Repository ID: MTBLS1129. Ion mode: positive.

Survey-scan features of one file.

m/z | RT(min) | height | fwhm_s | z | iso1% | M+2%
846.070 | 3.33 | 3.3e4 | 3 | - | - | -
857.470 | 3.33 | 1.5e4 | 3 | - | - | -
857.572 | 3.33 | 1.2e4 | 4 | - | - | -
996.510 | 3.33 | 7.5e3 | 4 | - | - | -
940.299 | 3.33 | 7.3e3 | 5 | - | - | -
952.855 | 3.33 | 7.0e3 | 4 | - | - | -
664.682 | 3.33 | 6.6e3 | 3 | - | - | -
849.872 | 3.33 | 5.6e3 | 2 | - | - | -
849.765 | 3.33 | 4.9e3 | 4 | - | - | -
857.880 | 3.33 | 4.8e3 | 2 | - | - | -
247.086 | 3.33 | 4.8e3 | 3 | - | - | -
769.250 | 3.34 | 4.6e4 | 3 | - | - | -
467.301 | 3.35 | 2.8e4 | 2 | 2 | 45 | -
469.778 | 3.35 | 1.5e4 | 2 | - | - | -
458.787 | 3.35 | 1.1e4 | 2 | 2 | 50 | -
916.566 | 3.35 | 1.1e4 | 2 | 1 | 37 | -
240.150 | 3.35 | 1.9e4 | 2 | - | - | -
921.516 | 3.35 | 4.8e3 | 2 | - | - | -
536.280 | 3.36 | 1.6e4 | 2 | 2 | 56 | -
279.092 | 3.36 | 7.6e3 | 90 | - | - | -
594.547 | 3.37 | 7.0e3 | 3 | - | - | -
594.295 | 3.37 | 5.1e3 | 2 | 2 | 98 | -
489.312 | 3.38 | 3.7e4 | 2 | 2 | 46 | -
491.791 | 3.38 | 1.8e4 | 2 | 2 | 45 | -
480.802 | 3.38 | 1.2e4 | 2 | 2 | 45 | -
960.592 | 3.38 | 7.9e3 | 2 | 1 | 46 | -
998.621 | 3.38 | 5.1e3 | 3 | - | - | -
965.544 | 3.38 | 4.9e3 | 1 | 1 | 47 | -
655.756 | 3.39 | 1.3e4 | 2 | 1 | 26 | -
830.353 | 3.39 | 7.7e3 | 3 | - | - | -
655.955 | 3.39 | 2.3e4 | 2 | - | - | -
656.158 | 3.39 | 2.1e4 | 2 | - | - | -
819.692 | 3.39 | 2.1e4 | 2 | 2 | 61 | -
819.944 | 3.39 | 1.9e4 | 2 | - | - | -
656.358 | 3.39 | 1.4e4 | 2 | - | - | -
819.441 | 3.39 | 1.2e4 | 2 | 1 | 55 | -
663.544 | 3.39 | 7.5e3 | 2 | - | - | -
663.744 | 3.39 | 7.4e3 | 2 | - | - | -
656.559 | 3.39 | 7.2e3 | 2 | - | - | -
754.961 | 3.39 | 6.0e3 | 4 | - | - | -
991.504 | 3.40 | 1.1e4 | 5 | - | - | -
881.335 | 3.40 | 6.9e3 | 5 | - | - | -
755.057 | 3.40 | 5.8e3 | 3 | - | - | -
881.056 | 3.40 | 5.0e3 | 3 | - | - | -
922.507 | 3.40 | 4.8e3 | 4 | - | - | -
932.943 | 3.41 | 1.4e4 | 2 | - | - | -
933.059 | 3.41 | 1.4e4 | 4 | - | - | -
933.239 | 3.41 | 8.1e3 | 4 | - | - | -
881.226 | 3.41 | 8.8e3 | 3 | - | - | -
511.329 | 3.42 | 4.1e4 | 2 | 2 | 50 | -
513.804 | 3.42 | 2.1e4 | 2 | 2 | 49 | -
502.814 | 3.42 | 1.1e4 | 2 | - | - | -
160.986 | 3.42 | 9.3e3 | 43 | - | - | -
933.298 | 3.42 | 5.9e3 | 3 | - | - | -
516.284 | 3.42 | 5.4e3 | 2 | 2 | 49 | -
202.014 | 3.42 | 4.9e3 | 81 | - | - | -
203.063 | 3.43 | 1.4e4 | 3 | 1 | 13 | -
388.193 | 3.43 | 6.4e3 | 2 | 2 | 51 | -
231.907 | 3.44 | 5.1e3 | 3 | - | - | -
533.341 | 3.45 | 4.7e4 | 2 | 2 | 48 | -
535.818 | 3.45 | 2.2e4 | 2 | 2 | 50 | -
524.825 | 3.45 | 1.0e4 | 2 | 2 | 49 | -
538.296 | 3.45 | 5.8e3 | 2 | 2 | 60 | -
555.353 | 3.47 | 5.3e4 | 2 | 2 | 46 | -
557.830 | 3.47 | 2.4e4 | 2 | 2 | 51 | -
311.175 | 3.47 | 1.9e4 | 2 | 1 | 21 | -
775.573 | 3.47 | 6.5e3 | 3 | - | - | -
835.155 | 3.47 | 6.4e3 | 2 | - | - | -
560.307 | 3.47 | 6.0e3 | 2 | - | - | -
648.539 | 3.47 | 5.1e3 | 2 | - | - | -
329.183 | 3.48 | 4.7e4 | 3 | 1 | 18 | -
546.841 | 3.48 | 1.0e4 | 2 | 2 | 55 | -
723.800 | 3.48 | 7.1e3 | 3 | - | - | -
723.938 | 3.48 | 6.0e3 | 2 | - | - | -
231.910 | 3.48 | 5.2e3 | 2 | - | - | -
304.248 | 3.48 | 9.4e3 | 2 | 1 | 18 | -
835.001 | 3.48 | 7.6e3 | 4 | - | - | -
229.139 | 3.48 | 4.9e3 | 7 | - | - | -
239.966 | 3.49 | 8.4e3 | 29 | - | - | -
82.014 | 3.49 | 5.9e3 | 127 | - | - | -
577.368 | 3.50 | 5.4e4 | 2 | 2 | 52 | -
579.845 | 3.50 | 2.4e4 | 2 | 2 | 56 | -
568.853 | 3.50 | 9.2e3 | 2 | 2 | 56 | -
331.210 | 3.50 | 7.4e3 | 4 | - | - | -
582.321 | 3.50 | 5.4e3 | 1 | 2 | 49 | -
123.040 | 3.50 | 1.3e4 | 128 | - | - | -
331.205 | 3.50 | 8.1e3 | 4 | - | - | -
81.520 | 3.51 | 1.3e4 | 95 | - | - | -
98.983 | 3.51 | 5.0e3 | 3 | - | - | -
188.920 | 3.52 | 1.4e4 | 1 | - | - | -
273.955 | 3.52 | 9.4e3 | 4 | - | - | -
231.908 | 3.52 | 7.9e3 | 18 | - | - | -
599.380 | 3.53 | 4.7e4 | 2 | 2 | 58 | -
601.856 | 3.53 | 2.2e4 | 2 | 2 | 54 | -
590.864 | 3.53 | 8.1e3 | 1 | - | - | -
622.921 | 3.54 | 5.0e3 | 2 | - | - | -
171.148 | 3.54 | 3.0e4 | 2 | 1 | 9 | -
712.050 | 3.55 | 1.0e4 | 2 | 3 | 135 | -
621.393 | 3.55 | 4.5e4 | 2 | 2 | 54 | -
623.869 | 3.55 | 1.8e4 | 2 | 2 | 62 | -
156.041 | 3.55 | 8.3e3 | 152 | - | - | -
165.046 | 3.55 | 6.7e3 | 179 | - | - | -
612.882 | 3.55 | 6.4e3 | 2 | 2 | 71 | -
414.599 | 3.55 | 5.8e3 | 2 | 3 | 55 | -
416.248 | 3.55 | 5.5e3 | 2 | 3 | 59 | -
421.921 | 3.55 | 5.5e3 | 2 | - | - | -
678.576 | 3.56 | 6.3e4 | 2 | - | - | -
678.777 | 3.56 | 5.6e4 | 2 | - | - | -
847.964 | 3.56 | 5.0e4 | 2 | 2 | 60 | -
848.214 | 3.56 | 4.6e4 | 2 | 1 | 6 | -
678.972 | 3.56 | 3.6e4 | 2 | - | - | -
142.976 | 3.56 | 3.2e4 | 127 | - | - | -
678.374 | 3.56 | 3.0e4 | 2 | 1 | 27 | -
847.712 | 3.56 | 2.3e4 | 2 | 1 | 58 | -
679.174 | 3.56 | 1.8e4 | 2 | - | - | -
686.160 | 3.56 | 1.6e4 | 3 | - | - | -
686.364 | 3.56 | 1.6e4 | 2 | - | - | -
686.563 | 3.56 | 1.2e4 | 2 | - | - | -
857.450 | 3.56 | 1.1e4 | 2 | 2 | 62 | -
857.705 | 3.56 | 1.0e4 | 2 | - | - | -
685.962 | 3.56 | 8.3e3 | 2 | 1 | 36 | -
571.974 | 3.56 | 6.2e3 | 2 | 3 | 58 | -
711.182 | 3.56 | 6.1e3 | 2 | - | - | -
683.168 | 3.56 | 5.3e3 | 2 | - | - | -
853.454 | 3.56 | 5.2e3 | 2 | 2 | 76 | -
786.918 | 3.56 | 5.0e3 | 2 | - | - | -
710.991 | 3.56 | 4.9e3 | 3 | - | - | -
686.167 | 3.56 | 1.3e4 | 2 | - | - | -
857.202 | 3.56 | 5.3e3 | 3 | 1 | 70 | -
815.189 | 3.56 | 5.1e3 | 3 | 2 | 79 | -
184.002 | 3.57 | 1.4e4 | 126 | - | - | -
158.961 | 3.57 | 6.7e3 | 134 | - | - | -
779.732 | 3.57 | 5.7e3 | 2 | 3 | 74 | -
429.274 | 3.57 | 8.1e3 | 2 | 3 | 63 | -
434.947 | 3.57 | 6.5e3 | 2 | 3 | 78 | -
436.930 | 3.57 | 5.4e3 | 1 | 3 | 43 | -
780.065 | 3.57 | 5.0e3 | 2 | - | - | -
643.406 | 3.58 | 3.8e4 | 2 | 2 | 59 | -
645.885 | 3.58 | 1.6e4 | 2 | 2 | 67 | -
634.893 | 3.58 | 5.7e3 | 2 | 2 | 63 | -
706.874 | 3.60 | 6.0e3 | 2 | 2 | 79 | -
665.422 | 3.60 | 3.7e4 | 2 | 2 | 56 | -
667.897 | 3.60 | 1.7e4 | 2 | 2 | 57 | -
695.883 | 3.60 | 1.6e4 | 2 | 2 | 67 | -
449.625 | 3.60 | 1.2e4 | 2 | 3 | 63 | -
451.273 | 3.60 | 1.1e4 | 2 | 3 | 65 | -
476.908 | 3.60 | 9.2e3 | 2 | 3 | 81 | -
760.662 | 3.60 | 8.7e3 | 2 | 2 | 53 | -
714.854 | 3.60 | 7.1e3 | 2 | 2 | 62 | -
444.286 | 3.60 | 6.8e3 | 2 | - | - | -
445.604 | 3.60 | 6.4e3 | 2 | - | - | -
236.168 | 3.60 | 5.8e3 | 4 | - | - | -
458.623 | 3.62 | 1.0e4 | 2 | 3 | 69 | -
460.278 | 3.62 | 5.8e3 | 2 | 3 | 71 | -
687.433 | 3.62 | 3.3e4 | 2 | 2 | 61 | -
464.301 | 3.62 | 1.7e4 | 2 | 3 | 67 | -
465.951 | 3.62 | 1.5e4 | 2 | 3 | 59 | -
689.908 | 3.62 | 1.4e4 | 2 | 2 | 67 | -
149.059 | 3.62 | 1.2e4 | 2 | - | - | -
199.129 | 3.62 | 6.0e3 | 2 | - | - | -
646.325 | 3.63 | 4.7e4 | 2 | 2 | 117 | -
647.076 | 3.63 | 2.8e4 | 2 | - | - | -
861.427 | 3.63 | 1.8e4 | 2 | 3 | 141 | -
656.061 | 3.63 | 1.1e4 | 2 | 2 | 42 | -
525.051 | 3.63 | 9.3e3 | 2 | - | - | -
118.065 | 3.63 | 8.9e3 | 72 | - | - | -
525.253 | 3.63 | 7.2e3 | 2 | - | - | -
524.855 | 3.63 | 6.3e3 | 3 | - | - | -
480.624 | 3.64 | 1.7e4 | 2 | 1 | 10 | -
480.965 | 3.64 | 1.2e4 | 2 | 3 | 46 | -
655.814 | 3.64 | 6.9e3 | 2 | 2 | 125 | -
474.953 | 3.64 | 6.3e3 | 2 | - | - | -
312.150 | 3.64 | 5.2e3 | 2 | - | - | -
709.446 | 3.64 | 2.9e4 | 2 | 2 | 72 | -
478.975 | 3.64 | 2.4e4 | 2 | 3 | 70 | -
711.922 | 3.64 | 1.4e4 | 2 | 2 | 64 | -
473.301 | 3.64 | 1.2e4 | 2 | 3 | 70 | -
197.173 | 3.64 | 1.0e4 | 149 | - | - | -
736.402 | 3.64 | 6.4e3 | 1 | - | - | -
480.274 | 3.64 | 5.3e3 | 2 | - | - | -
736.649 | 3.64 | 4.8e3 | 2 | - | - | -
921.911 | 3.65 | 6.5e3 | 3 | - | - | -
768.422 | 3.65 | 7.1e3 | 2 | 3 | 77 | -
768.251 | 3.65 | 6.1e3 | 3 | 3 | 148 | -
493.649 | 3.66 | 2.9e4 | 2 | 3 | 71 | -
487.972 | 3.66 | 1.2e4 | 2 | - | - | -
488.313 | 3.66 | 8.9e3 | 2 | - | - | -
922.102 | 3.66 | 5.4e3 | 3 | - | - | -
494.951 | 3.66 | 5.4e3 | 2 | - | - | -
731.458 | 3.66 | 2.8e4 | 2 | 2 | 69 | -
495.303 | 3.66 | 2.2e4 | 2 | 3 | 73 | -
733.934 | 3.66 | 1.2e4 | 2 | 2 | 74 | -
489.626 | 3.66 | 7.7e3 | 2 | 3 | 62 | -
272.933 | 3.67 | 8.2e3 | 13 | - | - | -
764.572 | 3.67 | 6.6e3 | 3 | - | - | -
917.292 | 3.67 | 6.6e3 | 2 | - | - | -
737.736 | 3.68 | 5.1e4 | 2 | - | - | -
508.327 | 3.68 | 3.0e4 | 2 | 3 | 80 | -
884.277 | 3.68 | 2.7e4 | 2 | 1 | 88 | -
509.977 | 3.68 | 2.6e4 | 2 | 3 | 72 | -
753.471 | 3.68 | 2.4e4 | 2 | 2 | 71 | -
892.270 | 3.68 | 1.7e4 | 2 | - | - | -
892.468 | 3.68 | 1.3e4 | 2 | - | - | -
744.060 | 3.68 | 1.2e4 | 2 | - | - | -
755.949 | 3.68 | 1.1e4 | 2 | 2 | 72 | -
502.649 | 3.68 | 1.1e4 | 2 | 3 | 79 | -
892.667 | 3.68 | 9.2e3 | 2 | - | - | -
741.065 | 3.68 | 8.1e3 | 2 | 3 | 80 | -
764.408 | 3.68 | 8.1e3 | 3 | - | - | -
511.628 | 3.68 | 8.0e3 | 1 | - | - | -
504.302 | 3.68 | 6.7e3 | 2 | 3 | 64 | -
889.277 | 3.68 | 6.5e3 | 3 | - | - | -
496.974 | 3.68 | 6.4e3 | 1 | - | - | -
747.213 | 3.68 | 5.8e3 | 3 | - | - | -
916.889 | 3.68 | 5.7e3 | 2 | - | - | -
740.896 | 3.68 | 5.6e3 | 2 | 3 | 136 | -
888.877 | 3.68 | 5.3e3 | 2 | - | - | -
632.200 | 3.68 | 5.3e3 | 3 | - | - | -
750.052 | 3.68 | 5.2e3 | 2 | - | - | -
764.751 | 3.68 | 5.0e3 | 3 | - | - | -
885.077 | 3.68 | 4.3e4 | 2 | - | - | -
737.070 | 3.68 | 3.0e4 | 2 | 1 | 43 | -
743.728 | 3.68 | 1.9e4 | 3 | - | - | -
743.560 | 3.68 | 1.5e4 | 2 | 3 | 126 | -
892.069 | 3.68 | 1.3e4 | 2 | - | - | -
917.085 | 3.68 | 7.2e3 | 2 | - | - | -
889.077 | 3.68 | 7.2e3 | 2 | - | - | -
743.393 | 3.68 | 6.8e3 | 2 | 1 | 64 | -
637.767 | 3.68 | 5.9e3 | 3 | - | - | -
764.251 | 3.68 | 5.5e3 | 3 | 3 | 116 | -
892.869 | 3.68 | 5.5e3 | 2 | - | - | -
637.623 | 3.69 | 6.7e3 | 3 | - | - | -
525.317 | 3.69 | 8.2e3 | 2 | - | - | -
523.001 | 3.70 | 3.5e4 | 2 | 3 | 83 | -
775.483 | 3.70 | 2.2e4 | 2 | 2 | 66 | -
524.989 | 3.70 | 2.0e4 | 2 | - | - | -
775.984 | 3.70 | 1.6e4 | 2 | - | - | -
517.326 | 3.70 | 1.1e4 | 2 | 3 | 79 | -
777.962 | 3.70 | 9.6e3 | 2 | 2 | 82 | -
518.974 | 3.70 | 5.7e3 | 2 | 3 | 92 | -
524.300 | 3.70 | 4.9e3 | 2 | - | - | -
726.646 | 3.71 | 6.4e3 | 2 | 2 | 56 | -
537.676 | 3.72 | 4.3e4 | 2 | 3 | 73 | -
539.326 | 3.72 | 3.1e4 | 2 | 3 | 82 | -
797.495 | 3.72 | 1.9e4 | 2 | 2 | 85 | -
532.003 | 3.72 | 1.2e4 | 2 | 3 | 76 | -
799.971 | 3.72 | 9.3e3 | 1 | 2 | 78 | -
533.649 | 3.72 | 5.7e3 | 1 | 3 | 71 | -
815.238 | 3.72 | 5.8e3 | 3 | - | - | -
814.837 | 3.73 | 1.3e4 | 2 | - | - | -
814.637 | 3.73 | 1.2e4 | 2 | - | - | -
815.038 | 3.73 | 1.1e4 | 2 | - | - | -
814.437 | 3.73 | 6.2e3 | 2 | 1 | 55 | -
821.987 | 3.73 | 8.6e3 | 2 | 2 | 80 | -
548.326 | 3.73 | 5.8e3 | 2 | 3 | 82 | -
552.353 | 3.74 | 4.4e4 | 2 | 3 | 81 | -
554.004 | 3.74 | 3.0e4 | 2 | 3 | 81 | -
819.505 | 3.74 | 1.8e4 | 2 | 2 | 83 | -
546.679 | 3.74 | 1.1e4 | 2 | - | - | -
567.030 | 3.75 | 4.7e4 | 2 | 3 | 87 | -
337.228 | 3.75 | 4.0e4 | 2 | 1 | 22 | -
568.679 | 3.75 | 3.4e4 | 2 | 3 | 72 | -
843.998 | 3.75 | 8.7e3 | 2 | 2 | 74 | -
563.005 | 3.75 | 5.2e3 | 2 | 3 | 79 | -
841.522 | 3.75 | 1.5e4 | 2 | 2 | 88 | -
561.353 | 3.75 | 9.9e3 | 2 | 3 | 95 | -
583.353 | 3.76 | 2.9e4 | 2 | 3 | 84 | -
863.533 | 3.76 | 1.6e4 | 2 | 2 | 74 | -
756.581 | 3.76 | 6.4e3 | 2 | 3 | 103 | -
866.013 | 3.76 | 6.3e3 | 2 | 2 | 104 | -
907.693 | 3.76 | 5.7e3 | 1 | - | - | -
576.700 | 3.76 | 5.1e3 | 2 | - | - | -
577.679 | 3.76 | 4.8e3 | 1 | 3 | 69 | -
761.585 | 3.77 | 4.8e4 | 3 | 1 | 57 | -
581.702 | 3.77 | 4.3e4 | 2 | 3 | 94 | -
768.399 | 3.77 | 2.8e4 | 3 | - | - | -
653.073 | 3.77 | 7.5e3 | 2 | - | - | -
907.891 | 3.77 | 6.8e3 | 2 | - | - | -
756.747 | 3.77 | 6.7e3 | 2 | - | - | -
908.097 | 3.77 | 6.3e3 | 2 | - | - | -
933.753 | 3.77 | 6.2e3 | 2 | 2 | 100 | -
868.478 | 3.77 | 5.6e3 | 3 | - | - | -
772.912 | 3.77 | 5.2e3 | 2 | 2 | 138 | -
914.693 | 3.77 | 5.6e4 | 2 | - | - | -
913.691 | 3.77 | 5.0e4 | 2 | - | - | -
768.240 | 3.77 | 3.7e4 | 2 | - | - | -
768.070 | 3.77 | 3.1e4 | 2 | 3 | 109 | -
921.886 | 3.77 | 3.0e4 | 3 | 1 | 11 | -
921.685 | 3.77 | 2.9e4 | 2 | 1 | 12 | -
768.569 | 3.77 | 2.4e4 | 2 | - | - | -
921.482 | 3.77 | 2.3e4 | 2 | 1 | 23 | -
922.085 | 3.77 | 1.8e4 | 2 | - | - | -
765.736 | 3.77 | 1.6e4 | 3 | - | - | -
765.576 | 3.77 | 1.5e4 | 2 | 3 | 79 | -
658.631 | 3.77 | 1.5e4 | 2 | - | - | -
658.778 | 3.77 | 1.5e4 | 2 | - | - | -
918.692 | 3.77 | 1.3e4 | 2 | - | - | -
765.407 | 3.77 | 1.3e4 | 2 | 3 | 104 | -
922.284 | 3.77 | 1.2e4 | 2 | - | - | -
767.900 | 3.77 | 1.1e4 | 2 | 1 | 70 | -
658.493 | 3.77 | 1.1e4 | 2 | - | - | -
918.886 | 3.77 | 1.0e4 | 2 | - | - | -
653.211 | 3.77 | 1.0e4 | 2 | - | - | -
658.922 | 3.77 | 9.9e3 | 3 | - | - | -
946.500 | 3.77 | 9.6e3 | 2 | - | - | -
853.462 | 3.77 | 9.5e3 | 2 | - | - | -
918.285 | 3.77 | 9.5e3 | 2 | 1 | 27 | -
893.241 | 3.77 | 9.2e3 | 3 | - | - | -
653.358 | 3.77 | 9.2e3 | 2 | - | - | -
946.703 | 3.77 | 8.8e3 | 2 | - | - | -
788.921 | 3.77 | 8.7e3 | 2 | 3 | 71 | -
747.212 | 3.77 | 8.6e3 | 3 | - | - | -
892.991 | 3.77 | 8.5e3 | 2 | 2 | 77 | -
747.413 | 3.77 | 8.3e3 | 3 | - | - | -
921.283 | 3.77 | 8.1e3 | 2 | - | - | -
853.658 | 3.77 | 8.0e3 | 2 | - | - | -
853.261 | 3.77 | 7.5e3 | 3 | - | - | -
926.075 | 3.77 | 7.2e3 | 2 | - | - | -
929.467 | 3.77 | 7.1e3 | 2 | - | - | -
946.304 | 3.77 | 7.1e3 | 2 | - | - | -
929.269 | 3.77 | 7.0e3 | 2 | - | - | -
653.503 | 3.77 | 6.8e3 | 2 | - | - | -
934.009 | 3.77 | 6.6e3 | 2 | - | - | -
747.614 | 3.77 | 6.6e3 | 2 | - | - | -
659.062 | 3.77 | 6.4e3 | 2 | - | - | -
919.088 | 3.77 | 6.2e3 | 2 | - | - | -
946.901 | 3.77 | 6.1e3 | 2 | - | - | -
788.752 | 3.77 | 5.9e3 | 3 | 3 | 135 | -
771.897 | 3.77 | 5.4e3 | 3 | - | - | -
929.069 | 3.77 | 5.4e3 | 2 | - | - | -
853.863 | 3.77 | 5.3e3 | 2 | - | - | -
926.269 | 3.77 | 5.2e3 | 3 | - | - | -
834.423 | 3.77 | 5.2e3 | 2 | - | - | -
925.875 | 3.77 | 5.0e3 | 3 | - | - | -
658.350 | 3.77 | 5.0e3 | 3 | - | - | -
773.669 | 3.77 | 4.9e3 | 2 | - | - | -
596.381 | 3.78 | 4.0e4 | 2 | 3 | 87 | -
598.031 | 3.78 | 2.7e4 | 2 | 3 | 82 | -
885.547 | 3.78 | 1.2e4 | 2 | 2 | 88 | -
585.354 | 3.78 | 7.2e3 | 2 | 3 | 55 | -
774.565 | 3.78 | 6.5e3 | 3 | 3 | 72 | -
929.672 | 3.78 | 5.8e3 | 2 | - | - | -
774.399 | 3.78 | 5.0e3 | 3 | 3 | 143 | -
761.574 | 3.78 | 5.2e4 | 4 | 1 | 52 | -
918.495 | 3.78 | 1.2e4 | 3 | - | - | -
590.702 | 3.78 | 8.6e3 | 2 | 3 | 93 | -
918.895 | 3.78 | 7.9e3 | 3 | - | - | -
600.019 | 3.78 | 6.6e3 | 1 | - | - | -
888.022 | 3.78 | 5.9e3 | 2 | 2 | 86 | -
926.280 | 3.78 | 5.7e3 | 3 | - | - | -
385.147 | 3.79 | 1.4e4 | 2 | - | - | -
611.057 | 3.79 | 4.2e4 | 2 | 3 | 93 | -
612.708 | 3.79 | 2.4e4 | 2 | 3 | 90 | -
907.561 | 3.79 | 1.2e4 | 2 | 1 | 42 | -
910.037 | 3.79 | 6.6e3 | 2 | 1 | 43 | -
464.283 | 3.79 | 5.9e3 | 2 | - | - | -
686.773 | 3.79 | 5.2e3 | 3 | - | - | -
605.379 | 3.80 | 7.6e3 | 2 | 3 | 94 | -
464.035 | 3.80 | 5.5e3 | 2 | - | - | -
686.574 | 3.80 | 5.5e3 | 2 | - | - | -
473.809 | 3.80 | 5.7e3 | 2 | - | - | -
625.731 | 3.81 | 3.7e4 | 2 | 3 | 97 | -
627.381 | 3.81 | 2.2e4 | 2 | 3 | 101 | -
475.042 | 3.81 | 1.1e4 | 2 | - | - | -
929.574 | 3.81 | 1.1e4 | 2 | 2 | 99 | -
620.053 | 3.81 | 7.4e3 | 1 | 3 | 103 | -
474.056 | 3.81 | 6.5e3 | 2 | - | - | -
470.787 | 3.81 | 5.7e3 | 2 | 2 | 41 | -
932.049 | 3.81 | 5.4e3 | 2 | 2 | 96 | -
476.284 | 3.81 | 5.2e3 | 2 | - | - | -
471.038 | 3.81 | 5.0e3 | 2 | - | - | -
204.174 | 3.82 | 5.2e3 | 2 | - | - | -
951.587 | 3.82 | 1.0e4 | 2 | 2 | 95 | -
844.854 | 3.82 | 7.8e3 | 2 | - | - | -
185.111 | 3.82 | 4.8e3 | 5 | - | - | -
640.405 | 3.83 | 3.2e4 | 2 | 3 | 97 | -
844.250 | 3.83 | 2.3e4 | 2 | - | - | -
844.451 | 3.83 | 2.0e4 | 2 | - | - | -
642.059 | 3.83 | 2.0e4 | 2 | 3 | 98 | -
844.050 | 3.83 | 2.0e4 | 2 | 1 | 17 | -
486.050 | 3.83 | 1.5e4 | 2 | 2 | 45 | -
844.654 | 3.83 | 1.4e4 | 2 | - | - | -
485.065 | 3.83 | 1.1e4 | 2 | - | - | -
486.302 | 3.83 | 1.1e4 | 2 | - | - | -
484.813 | 3.83 | 9.6e3 | 2 | 2 | 64 | -
843.849 | 3.83 | 8.6e3 | 2 | - | - | -
481.792 | 3.83 | 6.7e3 | 2 | - | - | -
634.729 | 3.83 | 6.6e3 | 2 | 3 | 82 | -
487.295 | 3.83 | 6.5e3 | 2 | - | - | -
480.807 | 3.83 | 6.5e3 | 2 | - | - | -
480.555 | 3.83 | 6.4e3 | 2 | 2 | 57 | -
710.035 | 3.83 | 6.1e3 | 2 | - | - | -
482.043 | 3.83 | 5.9e3 | 2 | - | - | -
851.840 | 3.83 | 5.8e3 | 2 | - | - | -
487.541 | 3.83 | 5.7e3 | 1 | - | - | -
954.067 | 3.83 | 5.3e3 | 2 | - | - | -
112.978 | 3.83 | 1.4e4 | 123 | - | - | -
643.720 | 3.83 | 6.5e3 | 2 | - | - | -
655.082 | 3.84 | 2.9e4 | 2 | 3 | 95 | -
656.731 | 3.84 | 1.7e4 | 2 | 3 | 100 | -
